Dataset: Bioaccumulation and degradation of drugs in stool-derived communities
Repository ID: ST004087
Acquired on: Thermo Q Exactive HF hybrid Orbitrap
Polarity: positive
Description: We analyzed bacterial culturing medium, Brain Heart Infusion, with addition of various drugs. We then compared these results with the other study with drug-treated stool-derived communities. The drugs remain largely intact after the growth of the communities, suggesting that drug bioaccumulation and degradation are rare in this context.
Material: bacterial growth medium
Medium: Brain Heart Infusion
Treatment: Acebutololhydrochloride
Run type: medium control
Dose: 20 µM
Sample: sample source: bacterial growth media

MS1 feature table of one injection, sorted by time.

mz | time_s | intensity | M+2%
429.2345 | 133 | 8.2e5 | -
279.6681 | 133 | 7.2e5 | -
189.1234 | 133 | 4.2e5 | -
483.7889 | 133 | 4.0e5 | -
483.2868 | 133 | 3.8e5 | -
273.1559 | 133 | 3.4e5 | -
344.1816 | 133 | 2.4e6 | -
225.1235 | 133 | 1.2e6 | -
193.0971 | 133 | 6.4e5 | -
199.1078 | 133 | 6.0e5 | -
265.6523 | 133 | 5.4e5 | -
291.1339 | 133 | 4.3e5 | -
132.5722 | 133 | 4.0e5 | -
233.1033 | 134 | 2.1e6 | -
419.2320 | 134 | 1.6e6 | -
345.2211 | 134 | 1.3e6 | -
203.1293 | 134 | 9.3e5 | -
162.0761 | 134 | 7.0e5 | -
303.2108 | 134 | 4.6e5 | -
653.3394 | 134 | 4.1e5 | -
343.1877 | 134 | 3.2e6 | -
713.0670 | 134 | 3.1e6 | 84
711.0700 | 134 | 2.5e6 | -
338.1822 | 134 | 2.1e6 | -
709.0729 | 134 | 1.4e6 | -
329.1497 | 134 | 1.2e6 | -
228.1231 | 134 | 6.2e5 | -
338.0503 | 134 | 5.8e5 | -
719.0580 | 134 | 5.8e5 | -
446.0536 | 134 | 4.4e5 | -
340.0475 | 134 | 4.4e5 | -
272.1240 | 134 | 3.9e5 | -
707.0762 | 134 | 3.5e5 | -
63.5394 | 134 | 2.6e6 | -
717.0615 | 134 | 1.4e6 | -
279.0985 | 134 | 1.1e6 | -
474.2350 | 134 | 7.8e5 | -
334.1394 | 134 | 5.1e5 | -
499.0573 | 134 | 4.1e5 | -
444.0568 | 134 | 4.1e5 | -
202.0823 | 135 | 2.7e6 | -
132.0656 | 135 | 2.7e6 | -
160.1081 | 135 | 2.6e6 | -
247.1079 | 135 | 2.2e6 | -
146.0812 | 135 | 1.5e6 | -
185.0556 | 135 | 1.3e6 | -
229.0833 | 135 | 7.8e5 | -
226.1184 | 135 | 6.2e5 | -
496.2763 | 135 | 4.9e5 | -
171.1129 | 135 | 4.7e5 | -
336.1918 | 135 | 1.3e6 | -
375.1913 | 135 | 1.3e6 | -
490.2760 | 135 | 1.1e6 | -
332.1275 | 135 | 8.2e5 | -
213.0868 | 135 | 8.1e5 | -
371.1928 | 135 | 6.7e5 | -
427.2072 | 135 | 4.8e5 | -
194.1289 | 135 | 4.8e5 | -
167.1178 | 135 | 4.7e5 | -
279.1374 | 136 | 4.3e6 | -
273.1917 | 136 | 1.9e6 | -
157.1084 | 136 | 1.2e6 | -
84.9117 | 136 | 1.2e6 | -
63.7915 | 136 | 9.5e5 | -
159.1241 | 136 | 9.3e5 | -
237.1345 | 136 | 5.7e5 | -
180.1018 | 136 | 4.6e5 | -
249.1237 | 136 | 4.2e5 | -
256.1296 | 136 | 4.1e5 | -
321.1558 | 136 | 4.1e5 | -
227.1391 | 136 | 4.4e6 | -
141.1023 | 136 | 3.5e6 | -
216.0979 | 136 | 3.4e6 | -
196.0968 | 136 | 2.7e6 | -
210.1006 | 136 | 1.7e6 | -
63.7904 | 136 | 1.4e6 | -
253.0305 | 136 | 1.0e6 | -
199.0714 | 136 | 9.5e5 | -
417.2165 | 136 | 9.2e5 | -
110.0715 | 136 | 7.7e5 | -
130.0500 | 136 | 6.3e5 | -
260.1429 | 136 | 4.1e6 | -
84.0812 | 136 | 3.0e6 | -
477.2378 | 136 | 2.2e6 | -
269.1262 | 136 | 2.1e6 | -
215.1389 | 136 | 1.8e6 | -
287.1715 | 136 | 1.7e6 | -
332.2180 | 136 | 1.7e6 | -
96.3098 | 136 | 1.3e6 | -
359.2289 | 136 | 8.5e5 | -
189.1134 | 136 | 8.1e5 | -
272.1607 | 136 | 8.0e5 | -
288.1556 | 136 | 7.0e5 | -
165.4886 | 137 | 1.4e6 | -
166.6872 | 137 | 1.4e6 | -
114.8930 | 137 | 1.1e6 | -
297.1326 | 137 | 8.3e5 | -
712.4142 | 137 | 5.3e5 | -
210.1285 | 137 | 3.9e6 | -
146.0601 | 137 | 3.7e6 | -
91.0546 | 137 | 3.1e6 | -
144.0808 | 137 | 3.0e6 | -
159.0918 | 137 | 2.8e6 | -
664.1911 | 137 | 2.6e6 | -
206.0946 | 137 | 2.0e6 | -
132.0809 | 137 | 1.9e6 | -
145.1084 | 137 | 1.6e6 | -
77.0394 | 137 | 1.6e6 | -
207.1128 | 137 | 1.4e6 | -
192.0957 | 137 | 1.2e6 | -
93.0702 | 137 | 1.1e6 | -
515.1939 | 137 | 1.1e6 | -
354.9414 | 137 | 8.3e5 | -
119.0731 | 137 | 8.2e5 | -
112.8959 | 138 | 4.3e6 | -
484.0440 | 138 | 3.9e6 | -
130.0652 | 138 | 3.3e6 | -
499.1988 | 138 | 3.1e6 | -
190.0861 | 138 | 1.9e6 | -
315.9306 | 138 | 1.7e6 | -
353.1375 | 138 | 1.7e6 | -
591.2899 | 138 | 1.4e6 | -
545.1176 | 138 | 1.4e6 | -
121.0779 | 138 | 1.4e6 | -
60.4989 | 138 | 9.7e5 | -
317.9281 | 138 | 8.7e5 | -
166.6912 | 138 | 7.1e5 | -
282.0486 | 138 | 3.4e6 | -
457.1967 | 138 | 3.4e6 | -
244.0928 | 138 | 1.8e6 | -
437.2160 | 138 | 1.6e6 | -
315.1814 | 138 | 1.5e6 | -
158.1176 | 138 | 1.2e6 | -
112.0508 | 138 | 1.0e6 | -
537.1549 | 138 | 9.1e5 | -
240.1454 | 138 | 6.6e5 | -
378.1195 | 138 | 5.7e5 | -
131.1180 | 138 | 4.6e6 | -
409.9208 | 138 | 3.9e6 | -
206.8859 | 138 | 3.8e6 | -
399.2601 | 138 | 2.6e6 | -
124.9227 | 138 | 2.3e6 | -
252.0456 | 138 | 2.2e6 | -
553.3348 | 138 | 2.1e6 | -
404.1348 | 138 | 2.1e6 | -
471.2008 | 138 | 1.6e6 | -
114.0915 | 138 | 1.5e6 | -
331.1167 | 138 | 1.3e6 | -
201.0888 | 138 | 1.3e6 | -
117.1024 | 138 | 1.1e6 | -
294.1154 | 138 | 8.4e5 | -
208.8840 | 138 | 7.2e5 | -
411.0487 | 139 | 2.9e6 | -
433.2448 | 139 | 2.5e6 | -
293.9731 | 139 | 1.5e6 | -
302.1499 | 139 | 1.4e6 | -
301.0951 | 139 | 1.2e6 | -
602.3659 | 139 | 1.1e6 | -
79.9901 | 139 | 8.1e5 | -
488.0962 | 139 | 6.9e5 | -
377.0643 | 139 | 4.3e6 | -
375.9365 | 139 | 4.0e6 | -
132.5283 | 139 | 1.8e6 | -
131.6776 | 139 | 1.7e6 | -
459.8981 | 139 | 1.3e6 | -
377.9345 | 139 | 1.3e6 | -
249.1268 | 139 | 1.0e6 | -
141.0005 | 139 | 6.2e5 | -
173.1286 | 139 | 2.8e6 | -
427.2188 | 139 | 2.0e6 | -
461.0255 | 139 | 1.4e6 | -
345.1844 | 139 | 1.3e6 | -
403.1495 | 139 | 9.4e5 | -
543.8589 | 139 | 8.7e5 | -
365.1935 | 139 | 6.7e5 | -
75.0322 | 139 | 6.4e5 | -
265.1119 | 140 | 3.6e6 | -
524.3081 | 140 | 1.6e6 | -
333.1214 | 140 | 6.8e5 | -
441.2342 | 140 | 6.0e5 | -
587.3185 | 140 | 5.9e5 | -
209.1285 | 140 | 2.7e6 | -
242.1612 | 140 | 1.8e6 | -
195.1605 | 140 | 1.8e6 | -
305.0664 | 140 | 1.4e6 | -
431.2323 | 140 | 1.3e6 | -
391.2079 | 140 | 1.0e6 | -
469.1883 | 140 | 8.0e5 | -
334.1789 | 140 | 8.0e5 | -
554.3374 | 140 | 7.3e5 | -
389.0280 | 140 | 4.4e5 | -
295.1653 | 141 | 3.1e6 | -
146.1652 | 141 | 1.1e6 | -
70.0658 | 141 | 9.4e5 | -
88.1125 | 141 | 8.9e5 | -
548.3070 | 141 | 8.4e5 | -
182.9852 | 141 | 8.2e5 | -
171.1129 | 141 | 6.6e5 | -
372.1356 | 141 | 5.1e5 | -
125.0712 | 141 | 4.8e5 | -
